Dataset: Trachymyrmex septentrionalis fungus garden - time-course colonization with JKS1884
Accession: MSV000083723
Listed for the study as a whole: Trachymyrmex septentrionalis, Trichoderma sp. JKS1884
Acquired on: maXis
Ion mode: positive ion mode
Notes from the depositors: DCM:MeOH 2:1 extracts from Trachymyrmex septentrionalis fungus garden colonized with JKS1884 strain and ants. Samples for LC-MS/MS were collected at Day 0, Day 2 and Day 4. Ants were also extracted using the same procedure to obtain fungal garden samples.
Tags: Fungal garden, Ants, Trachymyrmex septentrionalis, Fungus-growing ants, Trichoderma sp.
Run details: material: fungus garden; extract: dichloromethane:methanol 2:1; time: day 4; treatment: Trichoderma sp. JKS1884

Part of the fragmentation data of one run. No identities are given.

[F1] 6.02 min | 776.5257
184.0767:1 593.4042:1 631.4087:1 758.5136:1 774.5096:3 776.5268:100

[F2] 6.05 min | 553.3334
101.0762:11 128.0744:12 214.1552:6 228.1356:4 242.1493:5 256.1296:100 257.1326:13 341.2160:5 369.2133:20 370.2151:5 468.2812:4

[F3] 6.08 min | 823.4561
128.0739:7 257.1133:98 258.1160:12 266.1493:4 284.1599:13 342.2017:19 343.2049:3 369.2124:15 370.1962:100 371.1986:19 455.2482:62 456.2511:15

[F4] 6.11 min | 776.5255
184.0760:1 206.1283:1 228.1076:1 461.3115:1 468.3174:1 522.3578:1 547.3297:1 631.4140:2 758.5179:1 774.4991:2 776.5247:100

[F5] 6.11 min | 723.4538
128.0741:6 211.1449:12 215.1761:27 257.1137:76 258.1166:11 271.1279:16 284.1600:21 324.2271:36 325.2297:9 342.2017:15 369.2121:61 370.1967:100 371.1991:22 384.2104:12 409.2795:51 410.2818:14 411.2744:7 455.2488:77 456.2522:20 469.2648:10 692.4372:12 693.4332:5

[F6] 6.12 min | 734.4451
184.0734:10 215.1760:51 257.1133:75 258.1170:11 270.1450:34 271.1319:22 284.1613:9 324.2278:20 342.1991:15 369.2112:27 370.1963:100 371.1978:19 383.2285:26 384.2166:19 409.2791:28 455.2486:72 456.2510:23 468.2787:26 469.2731:21 553.3312:11 645.4308:46 646.4337:19

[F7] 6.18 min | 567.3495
101.0766:19 114.0960:7 142.0884:21 197.1281:3 214.1560:12 242.1510:8 256.1287:6 270.1448:100 271.1487:13 341.2157:4 383.2279:20 384.2368:4 482.3018:3

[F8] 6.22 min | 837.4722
142.0888:10 257.1135:4 266.1490:4 271.1284:100 272.1316:13 284.1604:13 328.1850:4 356.2166:13 369.2121:16 370.2029:6 384.2116:85 385.2145:16 469.2647:55 470.2677:13

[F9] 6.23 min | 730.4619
142.0888:13 211.1452:11 215.1761:29 257.1134:8 271.1287:100 272.1310:13 284.1595:22 324.2276:36 325.2297:7 356.2164:14 369.2122:59 370.2095:14 384.2120:93 385.2149:20 409.2792:65 410.2820:17 455.2497:8 469.2640:86 470.2672:23 623.4493:5 692.4337:17 693.4387:7

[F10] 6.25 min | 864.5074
184.0746:16 256.1298:19 296.1969:18 355.1968:40 356.1995:11 381.2464:10 440.2490:53 441.2514:16 454.2646:9 568.3094:10 612.4064:18 613.4105:7 626.4205:10 634.3896:100 635.3922:36 636.3940:7 653.3614:35 654.3648:13 667.3817:6 724.3997:13 809.4531:25 810.4589:9

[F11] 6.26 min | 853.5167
256.1291:26 296.1961:28 355.1961:48 356.1997:10 381.2479:40 382.2532:9 440.2494:85 441.2515:20 442.2631:15 469.2658:12 509.3076:21 568.3077:13 612.4065:100 613.4105:38 653.3613:57 654.3635:22 655.3732:10 666.4169:11 724.3987:23 725.4019:11 809.4503:31 810.4558:13

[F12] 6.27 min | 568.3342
102.0605:12 114.0950:8 142.0896:31 185.0970:3 215.1383:9 225.1235:4 243.1351:6 256.1277:5 270.1466:9 271.1282:100 272.1328:14 296.1946:3 356.2133:6 384.2117:21 385.2148:5 483.2809:5

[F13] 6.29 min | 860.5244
184.0757:20 256.1297:22 296.1961:20 355.1971:49 381.2490:34 440.2493:77 441.2527:21 442.2613:15 454.2646:16 509.3075:20 568.3091:14 612.4080:100 613.4107:32 626.4241:17 666.4197:9 667.3775:55 668.3793:18 669.3902:8 738.4138:19 739.4184:9 823.4673:22 824.4730:10

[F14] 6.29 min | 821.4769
102.0598:3 142.0895:9 169.0991:5 257.1135:4 268.1655:19 271.1286:100 272.1318:13 328.1864:3 353.2167:17 356.2175:12 370.1953:4 384.2117:85 385.2148:19 469.2647:56 470.2667:15

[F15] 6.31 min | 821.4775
102.0604:3 142.0896:10 169.0986:6 257.1115:5 268.1654:17 271.1283:100 272.1320:12 328.1863:4 353.2163:14 354.2204:3 356.2169:11 370.1970:7 384.2118:79 385.2143:16 455.2494:3 469.2645:46 470.2681:12

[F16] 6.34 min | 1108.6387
256.1298:12 313.1884:5 355.1972:41 356.1989:7 440.2494:100 441.2523:22 442.2560:5 454.2650:6 568.3074:18 569.3131:6 667.3782:94 668.3812:35 669.3872:8 738.4154:45 739.4180:12 823.4705:39 824.4719:19 825.4731:5 910.5061:6 911.5032:5 1005.5795:5 1108.6462:9

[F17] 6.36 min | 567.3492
101.0762:16 114.0952:8 142.0894:23 214.1551:8 242.1502:9 270.1444:100 271.1472:14 341.2166:3 383.2281:20 384.2298:5 482.2978:3

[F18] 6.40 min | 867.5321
256.1295:23 296.1960:22 355.1975:45 356.2003:8 381.2491:28 440.2491:50 441.2510:12 442.2633:8 454.2658:17 509.3080:18 568.3102:8 612.4056:10 626.4234:100 627.4263:31 634.3882:9 648.4069:12 667.3785:33 668.3804:11 669.3921:8 738.4161:16 823.4695:25 824.4719:11

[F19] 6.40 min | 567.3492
100.0803:3 101.0767:25 114.0948:6 128.0736:9 142.0895:11 214.1554:11 224.1434:3 228.1332:4 242.1526:6 256.1291:100 257.1317:8 270.1450:49 271.1468:8 341.2152:5 369.2128:19 383.2256:12 482.2946:5 564.6432:4

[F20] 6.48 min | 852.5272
256.1292:26 296.1963:38 355.1968:67 356.1997:14 381.2492:52 426.2687:19 440.2496:80 441.2510:22 454.2635:34 509.3067:27 568.3065:16 612.4077:44 613.4094:15 626.4236:100 627.4264:36 650.4233:15 653.3616:57 654.3657:20 667.3770:21 724.3999:25 809.4526:32 810.4559:15

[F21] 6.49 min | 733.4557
142.0900:10 184.0751:12 215.1766:40 216.1791:4 257.1150:5 268.1658:4 271.1294:100 272.1313:13 328.1847:5 353.2169:16 356.2168:15 370.1957:9 384.2126:99 385.2152:21 386.2180:5 409.2793:6 455.2475:8 469.2640:97 470.2680:25 645.4300:77 646.4326:31 647.4362:6

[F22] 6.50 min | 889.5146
256.1294:2 296.1959:1 355.1950:3 356.2027:1 381.2517:1 440.2496:1 454.2673:5 455.2682:1 626.4219:1 648.4052:6 649.4043:2 664.3802:1 667.3756:2 668.3772:1 738.4146:1 823.4700:1 824.4671:1 886.5122:6 887.0087:9 887.5105:5 888.0086:3 889.5161:100

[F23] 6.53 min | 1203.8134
270.1438:12 383.2284:17 384.2296:4 409.2799:6 496.3109:34 497.3150:10 567.3487:6 581.3649:100 582.3676:36 583.3705:6 989.6439:8 990.6433:5

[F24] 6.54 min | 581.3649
101.0769:10 114.0953:8 128.0752:8 142.0900:24 183.1515:10 185.0937:13 211.1447:9 214.1189:7 214.1567:12 228.1349:9 242.1511:13 256.1301:20 270.1446:100 271.1478:15 296.1957:15 299.1693:4 355.1962:6 355.2305:5 381.2505:7 383.2285:22 384.2286:10 454.2582:6

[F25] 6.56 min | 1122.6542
256.1286:7 355.1967:25 356.1998:3 369.2131:9 454.2642:100 455.2668:23 456.2728:4 582.3234:17 583.3265:6 681.3931:77 682.3966:30 683.3952:6 752.4305:33 753.4312:14 837.4833:40 838.4876:19 839.4883:5 924.5172:7 925.5197:4 1019.5934:5 1122.6547:10

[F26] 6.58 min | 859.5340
256.1286:24 296.1956:25 355.1963:51 356.1984:9 381.2478:38 426.2698:21 440.2491:82 441.2511:20 454.2640:23 455.2667:9 509.3071:25 568.3079:17 612.4093:11 626.4227:100 627.4265:35 650.4246:10 667.3769:68 668.3799:24 738.4133:24 739.4188:9 823.4670:28 824.4704:10

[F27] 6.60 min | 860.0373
256.1299:24 296.1958:27 355.1975:58 356.2005:11 381.2489:37 382.2533:9 426.2704:17 440.2495:55 441.2538:16 454.2643:50 455.2675:16 509.3081:21 568.3104:9 626.4241:100 627.4265:37 628.4276:10 650.4232:12 667.3785:55 668.3815:23 738.4156:18 823.4669:23 824.4740:11

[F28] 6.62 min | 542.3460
105.0753:30 107.0906:45 119.0905:21 121.1040:18 134.0468:31 135.1202:30 143.0901:26 145.1035:34 157.1045:30 161.1349:21 173.0979:100 175.1154:17 185.1002:19 187.1117:40 191.1082:60 197.1330:26 199.1104:16 221.1341:17 223.1456:21 249.1639:39 251.1799:17 267.1767:36

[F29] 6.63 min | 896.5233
256.1337:6 296.1982:3 369.2153:3 370.2115:3 381.2448:4 437.1880:3 440.2491:12 441.2495:3 454.2628:13 468.2828:3 648.4015:11 662.4262:8 667.3774:7 681.3934:10 682.3950:4 738.4188:3 823.4636:5 837.4910:5 838.4822:4 893.5207:8 894.0129:10 896.5251:100

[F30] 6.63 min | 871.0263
256.1288:33 296.1969:27 355.1970:40 369.2120:49 381.2480:43 440.2496:55 442.2639:27 454.2649:87 455.2698:20 468.2801:35 509.3059:25 612.4073:39 626.4232:100 627.4264:30 640.4377:40 667.3785:46 681.3940:61 682.3959:18 738.4158:18 752.4310:20 823.4694:23 837.4845:28

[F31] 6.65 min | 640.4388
109.0666:7 158.1069:7 183.1476:7 197.1637:43 198.1644:7 211.1449:34 214.1246:11 225.1582:84 226.1665:10 246.1853:6 310.2107:100 311.2165:35 317.2131:7 324.2251:9 338.2450:8 395.2678:41 396.2753:7 421.2457:8 423.3046:10 438.2668:8 523.3205:17 640.4298:9

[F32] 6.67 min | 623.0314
183.1512:9 211.1457:18 289.9439:7 290.9279:5 296.1957:23 324.2285:8 331.9538:10 351.9607:7 381.2505:10 393.9700:23 413.9741:15 415.9717:14 455.9866:19 457.9796:7 475.9922:23 477.9879:37 478.9906:4 540.0051:100 541.0074:14 558.0153:32 559.0217:4 623.0314:93

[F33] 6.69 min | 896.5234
270.1472:2 296.2008:2 369.2111:4 370.2149:2 381.2472:2 454.2659:7 455.2677:3 468.2873:2 626.4259:2 648.4064:10 649.4079:4 661.4114:2 681.3959:7 682.3909:3 752.4323:2 837.4882:2 838.4814:2 893.5183:6 894.0148:8 894.5241:3 895.0132:2 896.5250:100

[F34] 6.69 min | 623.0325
183.1508:16 211.1458:43 228.1716:5 289.9427:5 291.9391:5 296.1967:82 331.9532:10 333.9504:5 351.9590:8 381.2486:30 393.9700:22 413.9767:15 415.9726:14 455.9881:16 457.9831:6 475.9930:21 477.9906:40 509.3101:7 540.0065:100 541.0082:12 558.0187:35 623.0331:93

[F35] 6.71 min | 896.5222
184.0751:6 296.1985:10 369.2140:29 371.2120:5 381.2448:5 454.2660:19 455.2690:6 468.2747:13 469.2892:5 566.3488:6 582.3124:5 626.4212:5 648.4055:20 649.4092:8 681.3911:15 682.3998:16 695.4185:9 837.4844:9 893.5153:7 893.5649:6 894.0093:12 896.5202:100

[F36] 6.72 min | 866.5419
256.1302:26 296.1973:29 327.2018:12 355.1978:69 356.1990:12 369.2140:13 381.2492:41 426.2732:17 440.2498:16 454.2643:100 455.2682:25 468.2819:13 509.3090:23 582.3198:13 612.4079:12 626.4226:81 627.4240:28 667.3806:15 681.3911:40 682.3953:13 752.4255:18 837.4771:15

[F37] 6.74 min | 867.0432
211.1436:17 256.1299:42 296.1955:32 355.1965:65 369.2126:50 381.2495:66 440.2504:70 441.2487:16 442.2608:17 454.2632:100 455.2719:22 468.2792:32 509.3051:24 624.4135:20 626.4254:91 627.4231:32 634.3899:16 648.4009:25 667.3746:44 668.3860:23 681.3905:46 823.4549:19

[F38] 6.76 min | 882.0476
256.1301:34 296.1965:23 355.1980:35 369.2122:53 381.2487:31 395.2644:16 442.2649:22 454.2653:59 468.2804:100 469.2830:29 509.3091:16 626.4221:79 627.4253:29 640.4382:38 648.4047:52 649.4098:18 669.3893:15 681.3943:33 682.3989:15 695.4088:52 837.4824:17 851.4977:15

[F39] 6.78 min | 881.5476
256.1295:22 296.1956:18 355.1973:17 369.2121:40 381.2490:27 383.2277:12 442.2642:18 454.2646:27 468.2804:100 469.2856:23 509.3061:14 596.3398:11 626.4236:83 627.4253:26 640.4362:18 648.4041:20 669.3951:12 681.3892:12 695.4094:46 696.4118:18 766.4483:13 851.5021:17

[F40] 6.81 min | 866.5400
256.1272:58 270.1454:24 296.1951:50 355.1973:54 369.2122:40 381.2481:80 382.2513:28 426.2749:18 440.2506:34 441.2506:26 454.2627:87 468.2837:55 469.2883:20 582.3196:18 626.4265:100 627.4308:41 640.4363:25 650.4146:22 667.3942:19 681.3993:39 752.4270:22 837.4844:19

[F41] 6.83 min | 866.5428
184.0736:10 256.1303:11 270.1438:20 296.1987:22 297.1983:11 341.2206:13 355.1991:11 369.2103:52 381.2510:45 426.2691:19 440.2477:16 454.2656:100 455.2691:20 509.3075:17 582.3231:15 626.4240:93 627.4246:27 667.3717:19 681.3945:44 682.3986:22 752.4337:11 837.4854:20

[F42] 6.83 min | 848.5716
157.1068:5 184.0757:100 185.0834:4 186.0765:4 343.2166:4 355.1942:5 589.5120:3 602.4265:8 829.4996:3 848.5703:43

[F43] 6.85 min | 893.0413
228.1728:8 270.1448:32 271.1488:7 296.1946:18 369.2115:62 370.2153:15 381.2515:10 449.3000:12 454.2615:7 468.2807:100 469.2821:35 596.3378:8 622.0280:8 626.4243:9 648.4039:100 649.4110:42 650.4062:8 695.4091:39 696.4096:17 766.4397:11 851.4991:14 852.5016:10

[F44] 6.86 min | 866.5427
184.0729:18 270.1441:35 296.1956:34 297.2000:16 355.2023:31 369.2114:73 381.2437:45 426.2732:23 440.2455:26 441.2563:17 454.2657:64 468.2805:76 469.2827:23 509.3096:21 612.4069:20 626.4202:100 627.4257:46 667.3830:21 681.3901:36 682.3911:27 752.4223:24 837.4858:26

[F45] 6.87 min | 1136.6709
270.1461:10 341.2195:5 369.2163:32 383.2265:5 454.2644:8 468.2224:5 468.2815:100 469.2868:21 470.2910:7 596.3408:15 597.3475:4 681.3984:5 695.4108:43 696.4153:17 766.4472:20 767.4549:7 768.4557:4 851.5036:29 852.5005:6 853.5068:5 938.5260:5 1136.6562:4

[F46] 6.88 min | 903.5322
199.1082:11 283.0205:9 284.3323:100 285.3342:14 355.1865:9 369.2119:15 384.2266:8 447.2315:9 449.3030:19 468.2797:55 469.3215:9 569.3306:8 648.3768:9 648.4384:14 662.4207:17 663.4188:10 681.3790:10 695.4006:19 851.4785:9 900.5196:8 901.5282:10 903.5308:44

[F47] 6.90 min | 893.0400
246.1828:12 270.1487:32 296.1953:22 369.2084:47 383.2275:38 384.2298:14 454.2635:50 468.2812:98 469.2811:26 482.2991:12 626.4260:21 648.4070:100 649.4026:39 662.4224:31 663.4428:12 681.3989:25 695.4071:39 752.4359:13 767.4425:11 837.4874:19 851.4969:15 852.4933:11

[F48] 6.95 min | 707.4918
97.0746:2 176.0768:1 184.0752:41 185.0767:8 192.1406:2 211.1425:1 219.0598:1 221.1770:1 222.0451:1 234.1221:1 235.1295:4 262.1684:1 268.2109:2 284.3275:3 299.1604:2 306.1133:1 351.2432:2 380.2739:1 540.0096:2 705.4064:2 705.4573:2 707.4901:100

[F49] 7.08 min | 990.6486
744.4952:6 745.5073:3 746.5059:1 930.6258:1 988.6381:1 990.6494:100

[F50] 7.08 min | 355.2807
95.0911:5 108.0818:7 115.0624:6 131.0939:6 184.0751:35 186.0835:5 187.1287:5 189.1630:5 206.1677:5 206.1922:40 207.1920:8 234.2193:10 263.2374:5 296.3308:61 297.3340:9 298.3386:7 336.3628:6 338.3323:8 338.3773:100 339.3727:23 340.3211:6 355.2810:95

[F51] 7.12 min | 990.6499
109.0676:1 127.0737:1 146.9893:1 157.1037:1 195.1031:1 225.1316:1 307.1948:1 326.2442:1 386.1560:1 403.0748:1 427.2380:1 454.3135:1 519.3486:1 617.3967:1 744.4986:5 745.4841:2 745.5242:1 746.5098:2 930.6119:1 931.6329:1 987.6898:1 990.6497:100

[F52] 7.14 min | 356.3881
100.1159:5 184.0750:13 206.1924:8 296.3318:20 297.3373:6 338.3771:100 339.3798:23 340.3812:3 354.3699:6 354.4068:3 356.3883:19

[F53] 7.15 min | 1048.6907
157.1091:2 219.1269:2 245.0983:2 271.1336:2 271.2200:2 301.1746:2 330.1446:2 355.1949:2 369.1725:2 411.2524:2 467.3156:3 553.3041:2 571.3550:2 601.3614:2 622.0488:2 758.5054:4 758.5575:2 788.4984:2 944.6437:3 990.9250:2 1045.6361:2 1048.6959:100

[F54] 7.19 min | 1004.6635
758.5147:6 759.5165:2 760.5226:1 944.6499:3 945.6443:3 1002.6589:1 1004.6661:100

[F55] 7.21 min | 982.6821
213.1975:7 255.1702:22 270.1831:4 270.2179:14 286.2362:5 340.2588:31 341.2617:7 346.2574:15 368.2531:100 369.2571:21 439.3275:5 459.3413:8 467.3212:100 468.3245:27 469.3275:4 516.3640:10 524.3431:82 525.3458:23 526.3505:4 637.4273:25 638.4313:10 736.5342:7

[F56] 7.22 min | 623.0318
269.9344:4 287.9467:4 289.9424:7 290.9270:4 331.9537:10 349.9602:4 351.9592:6 353.9548:5 373.9641:4 393.9688:21 395.9677:4 413.9751:13 415.9708:13 455.9867:18 457.9889:5 475.9933:18 477.9882:40 540.0062:94 541.0067:9 558.0174:33 559.0196:5 623.0323:100

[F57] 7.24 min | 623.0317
125.9942:4 269.9371:4 287.9458:5 289.9424:5 329.9568:5 331.9524:11 351.9589:7 353.9539:5 373.9667:4 393.9687:19 395.9656:4 413.9770:14 415.9722:11 455.9857:17 457.9809:5 475.9924:22 477.9896:38 478.9876:4 540.0060:100 541.0101:12 558.0174:33 623.0317:95

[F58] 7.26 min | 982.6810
213.1996:13 255.1724:33 268.2256:7 270.1818:8 270.2197:18 340.2604:23 341.2188:10 341.2575:9 346.2585:9 347.2624:8 366.2439:6 368.2549:70 369.2561:25 439.3321:7 454.3032:7 459.3453:7 467.3200:100 468.3270:14 516.3697:7 524.3407:70 525.3482:15 637.4229:22

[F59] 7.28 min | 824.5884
184.0735:12 200.1315:13 218.1382:13 236.1495:100 260.1500:13 442.2801:14 478.3504:11 494.3442:41 495.3503:13 496.3614:47 512.3572:79 513.3615:26 566.3724:17 702.4858:14 718.4895:33 756.5797:28 757.5804:16 772.5748:62 773.5783:32 788.5676:24 789.5709:11 790.5800:11

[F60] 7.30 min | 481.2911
355.2239:65 356.2269:16 357.2291:3 373.2355:3 481.2910:100

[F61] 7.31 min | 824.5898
144.1045:18 184.0758:14 218.1403:11 236.1507:100 402.2476:26 494.3475:33 496.3626:55 512.3593:90 513.3602:33 566.3700:15 567.3732:11 584.3780:14 662.4629:25 678.4598:44 679.4657:24 718.4855:18 756.5790:27 757.5833:11 772.5739:57 773.5745:33 788.5731:25 789.5745:13

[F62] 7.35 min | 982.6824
213.1975:10 255.1705:24 256.1741:4 270.1817:4 270.2177:20 286.2368:4 340.2587:31 341.2621:6 346.2585:13 368.2531:100 369.2564:22 439.3278:4 459.3421:8 467.3217:84 468.3251:24 516.3627:10 524.3434:62 525.3458:19 637.4280:15 638.4301:5 736.5338:7 737.5389:4

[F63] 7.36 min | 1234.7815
368.2511:1 455.2484:2 467.3201:2 468.3253:2 524.3409:2 525.3408:2 577.3812:1 603.5380:2 604.5323:1 622.0163:1 637.4181:1 758.5097:4 806.5938:1 1130.7682:2 1131.7642:2 1132.7692:1 1148.7869:1 1190.7938:13 1191.7942:9 1192.8099:3 1193.7847:1 1234.7833:100
